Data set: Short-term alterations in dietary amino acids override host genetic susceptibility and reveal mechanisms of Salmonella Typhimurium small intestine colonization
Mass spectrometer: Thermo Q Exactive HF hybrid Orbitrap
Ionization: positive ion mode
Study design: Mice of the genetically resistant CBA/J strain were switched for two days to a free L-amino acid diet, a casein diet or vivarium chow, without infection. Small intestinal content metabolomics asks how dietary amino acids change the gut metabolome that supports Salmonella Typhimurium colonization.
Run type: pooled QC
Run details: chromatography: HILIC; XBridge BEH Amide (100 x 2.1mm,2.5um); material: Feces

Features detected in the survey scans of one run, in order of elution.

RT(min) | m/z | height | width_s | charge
7.60 | 233.113 | 6.6e5 | 6 | -
7.60 | 388.219 | 5.1e5 | 5 | 1
7.61 | 416.287 | 1.9e6 | 5 | 1
7.61 | 365.139 | 5.3e5 | 6 | -
7.61 | 274.140 | 4.8e5 | 6 | 1
7.61 | 269.161 | 3.5e6 | 6 | 1
7.61 | 218.125 | 3.0e6 | 5 | 1
7.61 | 191.103 | 2.4e6 | 3 | -
7.61 | 499.266 | 1.0e6 | 8 | -
7.61 | 609.330 | 6.2e5 | 5 | 2
7.62 | 181.134 | 9.1e5 | 6 | -
7.62 | 231.098 | 5.4e5 | 4 | -
7.63 | 524.801 | 4.5e5 | 6 | 1
7.63 | 430.302 | 7.5e5 | 6 | 1
7.63 | 458.308 | 5.3e5 | 6 | -
7.64 | 815.387 | 7.0e5 | 6 | -
7.64 | 453.282 | 5.1e5 | 6 | 1
7.64 | 361.172 | 8.9e5 | 10 | 1
7.64 | 368.145 | 5.8e5 | 5 | 1
7.64 | 437.265 | 4.4e5 | 5 | -
7.65 | 267.163 | 9.0e5 | 5 | 1
7.65 | 303.166 | 4.3e5 | 6 | 1
7.65 | 362.086 | 2.1e6 | 5 | 1
7.65 | 152.057 | 5.7e5 | 5 | -
7.65 | 873.522 | 1.8e6 | 4 | 1
7.66 | 518.805 | 5.6e5 | 5 | 2
7.67 | 370.197 | 5.5e5 | 5 | -
7.67 | 559.381 | 6.1e5 | 5 | -
7.68 | 374.182 | 1.0e6 | 5 | -
7.69 | 300.105 | 1.8e6 | 20 | -
7.69 | 265.085 | 9.3e5 | 5 | 1
7.69 | 278.120 | 6.7e5 | 2 | -
7.69 | 245.113 | 7.2e5 | 9 | 1
7.69 | 373.281 | 1.8e6 | 5 | -
7.70 | 387.271 | 1.6e6 | 5 | 1
7.70 | 247.140 | 5.8e5 | 7 | -
7.70 | 393.249 | 4.7e5 | 5 | 1
7.70 | 304.150 | 9.2e5 | 6 | 1
7.71 | 232.118 | 4.3e5 | 27 | -
7.71 | 227.103 | 1.0e6 | 13 | 1
